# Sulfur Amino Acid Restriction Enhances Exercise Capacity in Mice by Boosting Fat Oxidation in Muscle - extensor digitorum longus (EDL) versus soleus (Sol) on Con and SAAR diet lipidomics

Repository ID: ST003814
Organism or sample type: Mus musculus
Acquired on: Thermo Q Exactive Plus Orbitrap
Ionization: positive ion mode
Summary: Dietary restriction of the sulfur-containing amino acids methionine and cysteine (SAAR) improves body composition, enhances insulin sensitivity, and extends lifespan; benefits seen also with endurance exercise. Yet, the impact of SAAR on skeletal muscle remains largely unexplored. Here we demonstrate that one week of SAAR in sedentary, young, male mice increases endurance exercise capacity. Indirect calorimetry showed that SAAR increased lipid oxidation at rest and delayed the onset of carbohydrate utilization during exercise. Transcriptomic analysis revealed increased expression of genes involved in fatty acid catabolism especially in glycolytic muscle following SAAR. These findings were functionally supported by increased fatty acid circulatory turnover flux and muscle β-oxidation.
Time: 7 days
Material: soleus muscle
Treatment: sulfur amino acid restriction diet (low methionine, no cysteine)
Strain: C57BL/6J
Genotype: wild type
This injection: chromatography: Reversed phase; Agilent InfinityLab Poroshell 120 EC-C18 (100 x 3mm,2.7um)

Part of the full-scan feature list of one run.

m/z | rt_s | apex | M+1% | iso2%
778.691 | 1070 | 7.2e6 | 49 | 14
864.764 | 1071 | 7.4e6 | 62 | -
880.759 | 1073 | 2.1e7 | 59 | -
914.780 | 1073 | 5.6e6 | 62 | -
734.628 | 1077 | 2.5e7 | 51 | 12
696.613 | 1077 | 6.1e6 | 45 | 10
906.775 | 1078 | 5.3e7 | 61 | 20
860.733 | 1078 | 3.9e6 | 53 | -
391.283 | 1081 | 5.2e6 | - | -
544.508 | 1081 | 4.9e6 | 42 | 8
932.791 | 1084 | 4.8e7 | 63 | 23
760.644 | 1084 | 4.3e6 | 53 | -
722.628 | 1084 | 4.0e6 | 47 | 10
890.780 | 1085 | 7.8e6 | 64 | -
684.613 | 1087 | 2.9e7 | - | -
685.621 | 1087 | 2.5e7 | - | -
886.749 | 1087 | 6.3e6 | 59 | -
882.776 | 1087 | 5.4e6 | 58 | 17
916.795 | 1090 | 6.5e6 | 62 | -
866.780 | 1091 | 8.0e6 | 58 | 17
710.628 | 1092 | 7.1e7 | 49 | 12
780.706 | 1092 | 6.9e6 | 55 | 15
909.794 | 1092 | 6.2e6 | 32 | 8
912.764 | 1094 | 6.2e6 | 63 | -
647.459 | 1095 | 4.7e8 | 46 | 11
699.547 | 1095 | 8.1e6 | 49 | 11
892.795 | 1095 | 6.0e6 | 65 | -
786.654 | 1095 | 5.0e6 | 46 | -
736.644 | 1098 | 4.1e7 | 49 | 12
800.723 | 1098 | 4.5e6 | 58 | -
627.463 | 1099 | 4.3e6 | 40 | 10
809.489 | 1101 | 2.6e7 | 43 | 7
862.748 | 1101 | 5.8e6 | 59 | -
935.809 | 1102 | 5.4e6 | 31 | -
762.660 | 1105 | 2.1e7 | 52 | 14
888.764 | 1106 | 9.6e6 | 60 | -
788.676 | 1111 | 2.5e7 | 53 | 14
828.649 | 1111 | 1.4e7 | 59 | 19
338.341 | 1111 | 8.0e6 | 22 | 3
914.779 | 1111 | 7.8e6 | 63 | -
712.644 | 1112 | 1.0e7 | 49 | 13
738.659 | 1116 | 2.8e7 | 49 | 12
817.607 | 1116 | 1.6e7 | 57 | 17
812.655 | 1118 | 7.4e8 | 59 | 18
795.628 | 1118 | 1.1e8 | 59 | 18
868.716 | 1118 | 1.3e7 | 63 | 20
840.684 | 1118 | 1.3e7 | 62 | 19
894.732 | 1118 | 1.2e7 | 73 | -
882.732 | 1119 | 5.7e7 | 64 | 22
896.747 | 1119 | 1.6e7 | 66 | 22
877.680 | 1119 | 6.6e6 | 68 | 19
853.680 | 1119 | 4.1e6 | 52 | 71
641.478 | 1120 | 5.1e6 | - | -
764.675 | 1123 | 7.2e7 | 52 | 14
815.691 | 1123 | 4.8e6 | 26 | -
727.578 | 1124 | 8.0e6 | 48 | 13
834.752 | 1124 | 3.9e6 | 59 | 18
814.688 | 1127 | 7.3e6 | - | -
828.705 | 1127 | 4.9e6 | 51 | 14
790.691 | 1129 | 1.2e8 | 55 | 16
837.520 | 1129 | 1.8e7 | 42 | 8
860.769 | 1129 | 5.1e6 | 55 | -
864.706 | 1129 | 5.1e6 | 54 | -
840.706 | 1130 | 1.6e7 | 61 | -
916.795 | 1130 | 5.6e6 | 62 | -
854.722 | 1131 | 6.9e6 | 58 | 18
778.691 | 1134 | 8.9e6 | 52 | 15
816.707 | 1136 | 1.9e8 | 57 | 16
866.722 | 1136 | 2.1e7 | 62 | -
886.784 | 1136 | 7.9e6 | 55 | -
655.494 | 1136 | 7.0e6 | 46 | 11
920.753 | 1136 | 4.7e6 | 56 | -
890.722 | 1136 | 3.9e6 | 61 | -
898.784 | 1136 | 3.8e6 | 56 | -
740.675 | 1137 | 2.2e7 | 52 | 13
804.707 | 1138 | 1.7e7 | 54 | 15
946.769 | 1140 | 3.5e6 | 56 | -
766.691 | 1141 | 1.3e8 | 53 | 15
836.769 | 1141 | 8.9e6 | 55 | 17
916.737 | 1141 | 5.6e6 | 75 | -
842.722 | 1143 | 1.5e8 | 60 | -
845.730 | 1143 | 5.8e6 | 15 | -
850.784 | 1143 | 4.0e6 | 57 | 18
912.800 | 1144 | 5.6e6 | 65 | -
830.722 | 1145 | 2.3e7 | 62 | 17
848.768 | 1145 | 5.5e6 | 55 | -
792.707 | 1147 | 3.5e8 | 55 | 16
862.784 | 1147 | 2.5e7 | 61 | 18
876.799 | 1147 | 1.3e7 | 51 | 18
868.737 | 1148 | 1.7e8 | 59 | -
871.746 | 1148 | 6.8e6 | 18 | -
938.815 | 1148 | 5.3e6 | 71 | -
669.509 | 1148 | 3.5e6 | 45 | 11
942.753 | 1150 | 5.2e6 | 68 | -
547.471 | 1150 | 5.1e6 | 35 | -
818.723 | 1151 | 5.9e8 | 56 | 17
888.800 | 1151 | 3.8e7 | 65 | 20
892.737 | 1151 | 3.2e7 | 67 | -
902.815 | 1151 | 2.2e7 | 55 | 17
874.784 | 1151 | 1.1e7 | 53 | -
856.737 | 1151 | 1.1e7 | 63 | 17
806.570 | 1151 | 4.9e6 | 52 | -
834.597 | 1151 | 3.7e6 | 55 | -
780.707 | 1154 | 6.0e6 | 56 | 14
865.551 | 1154 | 4.5e6 | 39 | 11
894.752 | 1155 | 1.5e8 | 64 | -
900.799 | 1155 | 1.1e7 | 60 | -
964.831 | 1155 | 4.5e6 | 65 | 23
918.752 | 1156 | 3.3e7 | 61 | -
573.487 | 1156 | 3.9e6 | - | -
844.738 | 1158 | 6.9e8 | 59 | 18
914.815 | 1158 | 4.3e7 | 65 | 22
880.716 | 1158 | 3.8e7 | 65 | 19
928.830 | 1158 | 2.2e7 | 68 | 22
806.722 | 1158 | 1.9e7 | 55 | 15
950.794 | 1158 | 5.7e6 | 67 | 29
882.751 | 1159 | 4.7e6 | 66 | 26
768.706 | 1161 | 3.7e7 | 52 | 15
926.815 | 1161 | 9.4e6 | 66 | -
838.785 | 1161 | 4.1e6 | 61 | 22
940.831 | 1163 | 3.0e7 | 64 | 23
832.738 | 1163 | 2.9e7 | 56 | 16
944.768 | 1163 | 2.8e7 | 67 | -
952.830 | 1163 | 6.1e6 | 70 | -
870.753 | 1165 | 6.1e8 | 61 | 20
794.722 | 1165 | 2.6e8 | 55 | 16
864.801 | 1165 | 2.5e7 | 60 | 17
954.846 | 1165 | 1.5e7 | 70 | 25
878.815 | 1165 | 1.3e7 | 61 | 21
850.785 | 1165 | 4.3e6 | 70 | -
686.607 | 1166 | 6.1e6 | 52 | 12
876.799 | 1168 | 8.9e6 | 59 | -
549.487 | 1169 | 5.8e6 | 35 | 8
820.738 | 1170 | 5.4e8 | 58 | 17
896.768 | 1170 | 4.0e8 | 64 | 22
890.816 | 1170 | 4.9e7 | 61 | 19
904.830 | 1170 | 2.6e7 | 58 | 19
858.753 | 1170 | 2.3e7 | 59 | 20
966.846 | 1170 | 1.4e7 | 72 | 24
980.862 | 1170 | 6.1e6 | 75 | 26
968.768 | 1170 | 4.7e6 | 68 | -
547.471 | 1172 | 3.9e6 | - | -
884.768 | 1175 | 1.4e7 | 63 | 21
846.754 | 1176 | 9.1e8 | 58 | 18
916.831 | 1176 | 6.4e7 | 64 | 20
920.768 | 1176 | 5.5e7 | 64 | -
930.846 | 1176 | 3.4e7 | 62 | 21
902.814 | 1176 | 1.2e7 | 59 | -
808.737 | 1176 | 7.2e6 | 57 | 18
575.502 | 1176 | 6.0e6 | - | -
928.831 | 1177 | 1.2e7 | 70 | -
970.783 | 1177 | 4.0e6 | 75 | -
573.487 | 1179 | 4.3e6 | 42 | -
946.784 | 1180 | 3.0e7 | 68 | -
872.770 | 1183 | 9.0e8 | 60 | 20
942.846 | 1183 | 5.8e7 | 66 | 23
956.862 | 1183 | 3.0e7 | 62 | 23
834.754 | 1183 | 1.9e7 | 56 | 19
796.738 | 1186 | 5.1e7 | 54 | 15
954.846 | 1186 | 8.3e6 | 69 | -
866.817 | 1186 | 6.9e6 | 60 | 17
968.862 | 1187 | 2.5e7 | 65 | 24
982.878 | 1187 | 1.1e7 | 69 | 29
898.784 | 1189 | 6.1e8 | 64 | 21
860.769 | 1189 | 3.1e7 | 53 | 16
822.754 | 1190 | 4.0e8 | 56 | 17
892.832 | 1190 | 3.9e7 | 63 | 19
906.846 | 1190 | 2.1e7 | 61 | 21
878.816 | 1190 | 5.6e6 | 62 | -
886.784 | 1193 | 2.5e7 | 67 | 18
549.487 | 1193 | 8.4e6 | 36 | 5
848.770 | 1194 | 8.1e8 | 60 | 19
918.846 | 1194 | 6.4e7 | 65 | 22
922.784 | 1194 | 4.9e7 | 65 | -
932.862 | 1194 | 3.2e7 | 69 | 23
904.830 | 1194 | 1.2e7 | 69 | -
714.638 | 1194 | 6.7e6 | 52 | 13
948.799 | 1198 | 1.9e7 | 67 | -
575.502 | 1198 | 9.7e6 | 39 | 7
930.846 | 1200 | 1.3e7 | 63 | -
874.785 | 1201 | 9.0e8 | 60 | 20
944.862 | 1201 | 5.9e7 | 71 | 22
958.877 | 1201 | 3.1e7 | 68 | 23
925.803 | 1201 | 1.5e7 | - | -
836.769 | 1202 | 8.7e6 | 60 | 17
970.878 | 1207 | 4.1e7 | 69 | 25
601.518 | 1207 | 8.0e6 | 40 | -
957.865 | 1207 | 6.7e6 | - | -
900.800 | 1208 | 8.1e8 | 63 | 21
984.894 | 1208 | 1.6e7 | 69 | 24
982.878 | 1208 | 4.5e6 | - | -
862.785 | 1209 | 3.7e7 | 60 | 18
950.815 | 1211 | 1.3e7 | 72 | -
824.769 | 1212 | 3.2e8 | 58 | 17
926.815 | 1212 | 7.6e7 | 63 | 21
888.800 | 1212 | 5.2e7 | 57 | 20
894.848 | 1212 | 3.0e7 | 58 | 19
908.861 | 1212 | 1.6e7 | 61 | 20
880.831 | 1212 | 4.3e6 | 57 | 23
551.503 | 1214 | 1.2e7 | 39 | 8
850.785 | 1215 | 8.4e8 | 58 | 18
920.862 | 1215 | 6.4e7 | 65 | 21
906.846 | 1215 | 1.1e7 | 71 | -
934.878 | 1216 | 3.6e7 | 61 | 21
577.518 | 1218 | 1.7e7 | 41 | 9
914.815 | 1218 | 1.2e7 | 68 | -
932.862 | 1219 | 1.5e7 | 63 | -
876.801 | 1221 | 8.6e8 | 61 | 20
946.878 | 1221 | 5.7e7 | 66 | 24
960.893 | 1221 | 2.9e7 | 67 | 21
603.534 | 1226 | 1.1e7 | 43 | 8
902.816 | 1228 | 8.2e8 | 64 | 22
972.893 | 1228 | 4.6e7 | 68 | 23
986.909 | 1228 | 1.8e7 | 73 | 25
838.785 | 1228 | 3.6e6 | 61 | 24
952.831 | 1229 | 1.1e7 | 67 | -
864.801 | 1232 | 3.0e7 | 61 | 18
984.895 | 1232 | 5.8e6 | 67 | -
928.831 | 1233 | 2.0e8 | 66 | 24
978.847 | 1233 | 4.8e6 | 61 | -
890.816 | 1235 | 7.5e7 | 63 | 20
666.617 | 1235 | 9.6e6 | 45 | 12
369.350 | 1235 | 7.6e6 | 29 | 4
908.805 | 1236 | 4.6e6 | 63 | -
954.846 | 1239 | 1.6e7 | 70 | 25
852.801 | 1240 | 2.1e8 | 59 | 19
916.831 | 1240 | 4.8e7 | 66 | 21
922.878 | 1240 | 1.5e7 | 71 | 22
936.893 | 1240 | 7.4e6 | 55 | 22
860.806 | 1241 | 3.7e6 | 66 | 21
579.534 | 1243 | 4.3e6 | 37 | 9
878.817 | 1244 | 4.7e8 | 62 | 20
948.893 | 1244 | 3.3e7 | 64 | 22
962.909 | 1244 | 1.6e7 | 62 | 22
942.846 | 1246 | 4.0e6 | 71 | -
577.518 | 1246 | 3.7e6 | 45 | -
605.549 | 1247 | 4.3e6 | 48 | 14
904.832 | 1250 | 4.4e8 | 64 | 22
974.909 | 1250 | 2.3e7 | 66 | 23
988.925 | 1250 | 8.8e6 | 67 | 23
